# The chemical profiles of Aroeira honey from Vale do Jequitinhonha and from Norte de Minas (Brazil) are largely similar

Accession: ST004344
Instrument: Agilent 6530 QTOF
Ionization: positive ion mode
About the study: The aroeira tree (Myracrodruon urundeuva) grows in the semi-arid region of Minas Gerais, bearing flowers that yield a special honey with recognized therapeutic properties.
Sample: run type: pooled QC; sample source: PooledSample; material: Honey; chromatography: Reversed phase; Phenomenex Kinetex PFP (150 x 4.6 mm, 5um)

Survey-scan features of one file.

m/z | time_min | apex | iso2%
142.087 | 2.91 | 2.1e3 | -
199.016 | 2.91 | 2.0e3 | -
261.032 | 2.91 | 1.9e3 | -
137.020 | 2.91 | 1.9e3 | -
126.969 | 2.91 | 1.7e3 | -
332.967 | 2.91 | 1.6e3 | -
229.030 | 2.91 | 1.5e3 | -
303.117 | 2.91 | 1.3e3 | -
273.065 | 2.91 | 1.1e3 | -
207.029 | 2.91 | 1.1e3 | -
204.056 | 2.92 | 4.6e3 | -
313.101 | 2.92 | 1.9e3 | -
511.154 | 2.92 | 1.3e3 | -
188.971 | 2.92 | 1.2e3 | -
423.111 | 2.92 | 1.2e3 | -
379.181 | 2.93 | 3.2e3 | -
144.024 | 2.93 | 1.2e3 | -
304.103 | 2.93 | 1.1e3 | -
381.142 | 2.94 | 4.0e3 | -
219.018 | 2.94 | 3.8e3 | -
333.079 | 2.94 | 2.0e3 | -
200.092 | 2.94 | 1.9e3 | -
176.967 | 2.94 | 1.4e3 | -
185.008 | 2.94 | 1.1e3 | -
451.031 | 2.95 | 2.5e3 | -
437.053 | 2.95 | 2.3e3 | -
276.076 | 2.95 | 1.4e3 | -
180.067 | 2.95 | 1.4e3 | -
110.062 | 2.95 | 1.3e3 | -
399.082 | 2.95 | 1.3e3 | -
136.077 | 2.95 | 1.3e3 | -
188.091 | 2.95 | 1.3e3 | -
280.996 | 2.96 | 1.1e3 | -
497.058 | 2.97 | 3.0e3 | -
437.057 | 2.97 | 2.2e3 | -
382.143 | 2.97 | 1.6e3 | -
224.096 | 2.97 | 1.2e3 | -
137.015 | 2.97 | 1.2e3 | -
288.108 | 2.97 | 2.1e3 | -
252.956 | 2.97 | 1.8e3 | -
244.942 | 2.97 | 1.6e3 | -
321.053 | 2.97 | 1.1e3 | -
441.803 | 2.97 | 1.0e3 | -
379.173 | 2.98 | 2.9e3 | -
247.039 | 2.98 | 2.3e3 | -
305.134 | 2.98 | 1.7e3 | -
167.026 | 2.98 | 1.6e3 | -
350.113 | 2.98 | 1.5e3 | -
525.143 | 2.98 | 1.2e3 | -
436.062 | 2.98 | 1.2e3 | -
154.087 | 2.99 | 3.7e3 | -
259.081 | 2.99 | 2.4e3 | -
130.992 | 2.99 | 2.3e3 | -
247.080 | 2.99 | 2.2e3 | -
332.966 | 2.99 | 2.2e3 | -
287.075 | 2.99 | 2.1e3 | -
217.120 | 3.00 | 2.4e3 | -
241.944 | 3.00 | 2.1e3 | -
347.145 | 3.00 | 1.9e3 | -
114.997 | 3.00 | 1.8e3 | -
333.118 | 3.00 | 1.4e3 | -
280.100 | 3.00 | 1.1e3 | -
407.114 | 3.01 | 2.0e3 | -
279.160 | 3.01 | 1.6e3 | -
159.025 | 3.01 | 1.5e3 | -
301.050 | 3.01 | 1.3e3 | -
202.107 | 3.01 | 1.2e3 | -
337.105 | 3.01 | 1.2e3 | -
301.020 | 3.02 | 1.3e3 | -
310.091 | 3.02 | 1.1e3 | -
511.162 | 3.02 | 1.1e3 | -
391.285 | 3.02 | 2.3e3 | -
274.135 | 3.02 | 1.6e3 | -
128.951 | 3.02 | 1.5e3 | -
460.202 | 3.02 | 1.5e3 | -
239.016 | 3.02 | 1.2e3 | -
214.111 | 3.02 | 1.1e3 | -
121.029 | 3.03 | 2.3e3 | -
112.078 | 3.03 | 1.9e3 | -
150.077 | 3.03 | 1.9e3 | -
109.944 | 3.03 | 1.6e3 | -
119.089 | 3.03 | 1.1e3 | -
418.131 | 3.03 | 1.1e3 | -
231.048 | 3.03 | 1.1e3 | -
150.028 | 3.04 | 3.2e3 | -
298.117 | 3.04 | 2.6e3 | -
122.096 | 3.04 | 2.6e3 | -
254.995 | 3.04 | 2.2e3 | -
419.316 | 3.04 | 1.1e3 | -
451.140 | 3.05 | 1.7e3 | -
491.139 | 3.05 | 1.5e3 | -
205.061 | 3.05 | 1.4e3 | -
291.040 | 3.05 | 1.4e3 | -
525.134 | 3.05 | 1.1e3 | -
172.097 | 3.06 | 3.9e3 | -
146.087 | 3.06 | 3.6e3 | -
393.101 | 3.06 | 2.2e3 | -
302.084 | 3.06 | 1.6e3 | -
136.990 | 3.06 | 1.5e3 | -
276.078 | 3.06 | 1.4e3 | -
199.018 | 3.06 | 1.3e3 | -
297.240 | 3.06 | 1.1e3 | -
318.150 | 3.06 | 1.0e3 | -
144.066 | 3.07 | 3.2e3 | -
322.148 | 3.07 | 1.7e3 | -
168.958 | 3.07 | 1.2e3 | -
185.003 | 3.07 | 1.1e3 | -
215.017 | 3.07 | 1.1e3 | -
261.095 | 3.08 | 4.4e3 | -
278.125 | 3.08 | 2.0e3 | -
244.942 | 3.08 | 1.9e3 | -
249.042 | 3.08 | 1.3e3 | -
261.031 | 3.08 | 1.2e3 | -
247.043 | 3.08 | 1.6e3 | -
207.029 | 3.08 | 1.0e3 | -
265.024 | 3.09 | 3.7e3 | -
491.134 | 3.09 | 1.7e3 | -
189.013 | 3.09 | 1.4e3 | -
370.111 | 3.09 | 1.2e3 | -
111.044 | 3.10 | 1.7e3 | -
316.995 | 3.11 | 3.1e3 | -
394.171 | 3.11 | 1.4e3 | -
345.077 | 3.11 | 1.3e3 | -
241.029 | 3.11 | 1.1e3 | -
314.085 | 3.12 | 3.9e3 | -
130.051 | 3.12 | 2.0e3 | -
145.007 | 3.12 | 1.9e3 | -
109.049 | 3.12 | 1.8e3 | -
180.976 | 3.12 | 1.8e3 | -
172.062 | 3.12 | 1.4e3 | -
298.114 | 3.13 | 3.6e3 | -
156.103 | 3.13 | 1.9e3 | -
174.112 | 3.13 | 1.5e3 | -
212.926 | 3.13 | 1.4e3 | -
125.023 | 3.13 | 1.2e3 | -
301.019 | 3.13 | 1.2e3 | -
507.129 | 3.13 | 1.2e3 | -
125.070 | 3.14 | 2.0e3 | -
144.981 | 3.14 | 1.9e3 | -
242.063 | 3.14 | 1.7e3 | -
122.968 | 3.14 | 1.7e3 | -
289.056 | 3.14 | 1.4e3 | -
160.096 | 3.14 | 1.4e3 | -
128.106 | 3.14 | 1.3e3 | -
161.067 | 3.15 | 3.2e3 | -
122.096 | 3.15 | 3.1e3 | -
198.113 | 3.15 | 3.0e3 | -
160.099 | 3.15 | 1.7e3 | -
124.991 | 3.15 | 1.6e3 | -
159.022 | 3.15 | 1.2e3 | -
232.133 | 3.16 | 3.6e3 | -
170.081 | 3.16 | 1.4e3 | -
315.156 | 3.16 | 1.3e3 | -
167.028 | 3.16 | 1.2e3 | -
264.134 | 3.17 | 4.2e3 | -
114.091 | 3.17 | 1.2e3 | -
249.046 | 3.18 | 1.6e3 | -
241.025 | 3.18 | 1.2e3 | -
207.031 | 3.18 | 1.2e3 | -
282.144 | 3.18 | 1.1e3 | -
133.927 | 3.18 | 1.3e3 | -
329.166 | 3.19 | 1.1e3 | -
286.089 | 3.20 | 1.5e3 | -
196.953 | 3.20 | 1.4e3 | -
305.123 | 3.20 | 1.3e3 | -
280.995 | 3.20 | 1.2e3 | -
394.170 | 3.22 | 1.3e3 | -
301.020 | 3.22 | 1.0e3 | -
292.148 | 3.23 | 1.8e3 | -
212.923 | 3.23 | 1.3e3 | -
242.106 | 3.23 | 1.1e3 | -
393.298 | 3.24 | 2.4e3 | -
162.073 | 3.24 | 1.8e3 | -
314.087 | 3.24 | 1.1e3 | -
239.018 | 3.24 | 1.1e3 | -
169.008 | 3.24 | 2.0e3 | -
189.010 | 3.24 | 1.5e3 | -
162.077 | 3.25 | 2.0e3 | -
272.963 | 3.25 | 1.4e3 | -
246.133 | 3.26 | 2.1e3 | -
353.303 | 3.26 | 1.3e3 | -
279.038 | 3.26 | 1.2e3 | -
142.993 | 3.27 | 1.9e3 | -
359.097 | 3.27 | 1.3e3 | -
254.994 | 3.28 | 1.5e3 | -
180.974 | 3.28 | 1.2e3 | -
142.949 | 3.28 | 1.1e3 | -
128.986 | 3.29 | 1.5e3 | -
109.943 | 3.29 | 2.0e3 | -
290.125 | 3.29 | 1.5e3 | -
315.160 | 3.29 | 1.1e3 | -
126.068 | 3.29 | 1.0e3 | -
122.097 | 3.30 | 2.1e3 | -
297.240 | 3.30 | 1.4e3 | -
190.145 | 3.30 | 1.2e3 | -
345.060 | 3.31 | 2.5e3 | -
234.138 | 3.31 | 2.2e3 | -
923.013 | 3.31 | 2.1e3 | -
122.965 | 3.31 | 1.5e3 | -
441.299 | 3.31 | 1.0e3 | -
149.060 | 3.32 | 1.7e3 | -
280.104 | 3.32 | 1.5e3 | -
201.011 | 3.32 | 1.4e3 | -
329.171 | 3.32 | 1.4e3 | -
321.115 | 3.32 | 1.4e3 | -
142.086 | 3.33 | 1.6e3 | -
367.113 | 3.33 | 1.3e3 | -
464.375 | 3.34 | 2.7e3 | -
172.097 | 3.34 | 2.1e3 | -
174.990 | 3.34 | 1.5e3 | -
112.956 | 3.34 | 1.3e3 | -
141.002 | 3.34 | 1.2e3 | -
184.096 | 3.35 | 1.2e3 | -
143.023 | 3.36 | 1.3e3 | -
424.183 | 3.37 | 3.6e3 | -
130.087 | 3.37 | 3.2e3 | -
382.142 | 3.37 | 2.1e3 | -
186.114 | 3.37 | 1.7e3 | -
114.092 | 3.37 | 1.6e3 | -
271.080 | 3.37 | 1.4e3 | -
187.062 | 3.37 | 1.4e3 | -
318.152 | 3.37 | 1.1e3 | -
452.174 | 3.37 | 1.1e3 | -
109.102 | 3.37 | 1.0e3 | -
509.146 | 3.38 | 4.4e3 | -
200.128 | 3.38 | 4.1e3 | -
465.122 | 3.38 | 3.3e3 | -
392.190 | 3.38 | 2.6e3 | -
380.191 | 3.38 | 2.5e3 | -
256.153 | 3.38 | 2.5e3 | -
451.144 | 3.38 | 2.5e3 | -
107.051 | 3.38 | 2.3e3 | -
436.191 | 3.38 | 2.2e3 | -
330.154 | 3.38 | 2.1e3 | -
374.181 | 3.38 | 2.0e3 | -
460.147 | 3.38 | 1.8e3 | -
160.134 | 3.38 | 1.8e3 | -
140.107 | 3.38 | 1.7e3 | -
228.081 | 3.38 | 1.7e3 | -
290.161 | 3.38 | 1.7e3 | -
421.131 | 3.38 | 1.5e3 | -
282.123 | 3.38 | 1.3e3 | -
308.113 | 3.38 | 1.3e3 | -
522.216 | 3.38 | 1.2e3 | -
348.165 | 3.38 | 1.2e3 | -
305.119 | 3.38 | 1.2e3 | -
123.045 | 3.38 | 1.2e3 | -
270.096 | 3.38 | 1.1e3 | -
135.043 | 3.38 | 1.1e3 | -
162.076 | 3.38 | 1.1e3 | -
304.096 | 3.38 | 1.1e3 | -
490.155 | 3.38 | 1.1e3 | -
288.146 | 3.38 | 1.0e3 | -
474.166 | 3.38 | 1.0e3 | -
296.075 | 3.39 | 4.5e3 | -
150.088 | 3.39 | 4.2e3 | -
114.055 | 3.39 | 4.1e3 | -
192.066 | 3.39 | 4.1e3 | -
331.100 | 3.39 | 3.8e3 | -
378.176 | 3.39 | 3.6e3 | -
476.139 | 3.39 | 3.4e3 | -
231.084 | 3.39 | 2.6e3 | -
142.050 | 3.39 | 2.6e3 | -
333.113 | 3.39 | 2.4e3 | -
344.136 | 3.39 | 2.4e3 | -
180.066 | 3.39 | 2.3e3 | -
405.131 | 3.39 | 2.0e3 | -
336.068 | 3.39 | 1.9e3 | -
210.078 | 3.39 | 1.8e3 | -
168.064 | 3.39 | 1.7e3 | -
144.066 | 3.39 | 1.7e3 | -
164.071 | 3.39 | 1.6e3 | -
286.093 | 3.39 | 1.6e3 | -
154.051 | 3.39 | 1.6e3 | -
324.151 | 3.39 | 1.5e3 | -
525.143 | 3.39 | 1.5e3 | -
258.132 | 3.39 | 1.5e3 | -
214.108 | 3.39 | 1.4e3 | -
158.154 | 3.39 | 1.4e3 | -
305.084 | 3.39 | 1.4e3 | -
330.158 | 3.39 | 1.4e3 | -
167.997 | 3.39 | 1.3e3 | -
374.145 | 3.39 | 1.3e3 | -
478.153 | 3.39 | 1.3e3 | -
540.229 | 3.39 | 1.3e3 | -
151.090 | 3.39 | 1.2e3 | -
126.055 | 3.39 | 1.2e3 | -
332.133 | 3.39 | 1.1e3 | -
276.091 | 3.40 | 3.0e3 | -
102.128 | 3.40 | 1.6e3 | -
247.078 | 3.40 | 1.4e3 | -
398.157 | 3.40 | 1.6e3 | -
191.037 | 3.40 | 1.3e3 | -
140.957 | 3.41 | 1.5e3 | -
345.060 | 3.42 | 2.5e3 | -
219.046 | 3.42 | 1.3e3 | -
198.972 | 3.43 | 1.1e3 | -
270.964 | 3.44 | 1.4e3 | -
128.952 | 3.45 | 2.2e3 | -
116.071 | 3.46 | 4.5e3 | -
104.009 | 3.46 | 1.3e3 | -
137.965 | 3.46 | 1.0e3 | -
134.061 | 3.47 | 2.1e3 | -
142.951 | 3.47 | 1.1e3 | -
201.006 | 3.48 | 1.2e3 | -
126.951 | 3.50 | 1.4e3 | -
167.032 | 3.51 | 1.6e3 | -
105.034 | 3.51 | 1.1e3 | -
136.060 | 3.51 | 1.3e3 | -
144.981 | 3.53 | 1.5e3 | -
154.976 | 3.53 | 1.1e3 | -
129.103 | 3.54 | 1.2e3 | -
298.113 | 3.55 | 1.2e3 | -
219.050 | 3.55 | 1.0e3 | -
116.929 | 3.56 | 1.3e3 | -
174.991 | 3.56 | 1.2e3 | -
126.968 | 3.56 | 1.1e3 | -
180.975 | 3.56 | 1.6e3 | -
167.034 | 3.58 | 1.7e3 | -
315.158 | 3.58 | 1.2e3 | -
141.005 | 3.58 | 1.1e3 | -
144.101 | 3.61 | 1.2e3 | -
152.984 | 3.62 | 1.9e3 | -
382.148 | 3.62 | 1.3e3 | -
114.062 | 3.62 | 1.1e3 | -
142.944 | 3.62 | 1.2e3 | -
122.967 | 3.65 | 2.0e3 | -
256.084 | 3.65 | 1.6e3 | -
414.270 | 3.66 | 2.1e3 | -
441.298 | 3.66 | 1.3e3 | -
244.942 | 3.67 | 1.9e3 | -
146.078 | 3.67 | 1.2e3 | -
159.023 | 3.67 | 1.1e3 | -
238.072 | 3.68 | 2.8e3 | -
130.050 | 3.69 | 4.2e3 | -
274.092 | 3.69 | 1.8e3 | -
226.071 | 3.69 | 1.1e3 | -
137.046 | 3.71 | 4.0e3 | -
122.056 | 3.71 | 1.3e3 | -
329.172 | 3.71 | 1.0e3 | -
167.996 | 3.71 | 1.0e3 | -
234.149 | 3.72 | 1.7e3 | -
110.068 | 3.72 | 1.4e3 | -
100.933 | 3.72 | 1.9e3 | -
152.982 | 3.72 | 1.4e3 | -
149.060 | 3.72 | 1.4e3 | -
145.049 | 3.72 | 1.2e3 | -
256.083 | 3.73 | 1.6e3 | -
233.136 | 3.73 | 1.2e3 | -
128.951 | 3.74 | 2.7e3 | -
141.959 | 3.74 | 1.1e3 | -
219.019 | 3.75 | 1.1e3 | -
180.976 | 3.76 | 1.3e3 | -
116.931 | 3.77 | 1.3e3 | -
330.088 | 3.77 | 1.1e3 | -
129.056 | 3.77 | 1.1e3 | -
174.991 | 3.78 | 1.4e3 | -
141.004 | 3.78 | 1.1e3 | -
140.959 | 3.79 | 1.6e3 | -
158.996 | 3.81 | 1.1e3 | -
102.946 | 3.83 | 1.2e3 | -
116.071 | 3.83 | 2.2e3 | -
219.048 | 3.83 | 1.4e3 | -
146.084 | 3.83 | 1.1e3 | -
136.061 | 3.84 | 1.1e3 | -
142.906 | 3.85 | 1.3e3 | -
144.102 | 3.85 | 1.0e3 | -
166.959 | 3.86 | 1.8e3 | -
265.022 | 3.87 | 1.7e3 | -
152.071 | 3.87 | 1.6e3 | -
361.113 | 3.88 | 1.2e3 | -
141.961 | 3.88 | 1.1e3 | -
366.110 | 3.88 | 1.0e3 | -
144.982 | 3.89 | 1.1e3 | -
105.035 | 3.89 | 1.1e3 | -
218.931 | 3.89 | 1.0e3 | -
111.045 | 3.90 | 1.1e3 | -
112.956 | 3.91 | 1.6e3 | -
141.004 | 3.92 | 1.3e3 | -
167.996 | 3.93 | 1.1e3 | -
441.300 | 3.94 | 1.2e3 | -
175.920 | 3.94 | 1.0e3 | -
180.975 | 3.95 | 1.2e3 | -
276.113 | 3.95 | 1.2e3 | -
113.034 | 3.96 | 3.6e3 | -
234.147 | 3.96 | 1.5e3 | -
149.061 | 3.96 | 1.4e3 | -
137.046 | 3.97 | 3.7e3 | -
245.070 | 4.00 | 1.1e3 | -
315.156 | 4.01 | 1.1e3 | -
140.957 | 4.03 | 2.4e3 | -
141.002 | 4.03 | 1.3e3 | -
141.959 | 4.05 | 1.2e3 | -
234.150 | 4.05 | 1.4e3 | -
109.944 | 4.06 | 1.8e3 | -
114.065 | 4.06 | 1.1e3 | -
127.076 | 4.07 | 1.1e3 | -
145.050 | 4.10 | 1.2e3 | -
174.994 | 4.10 | 1.0e3 | -
128.071 | 4.11 | 1.7e3 | -
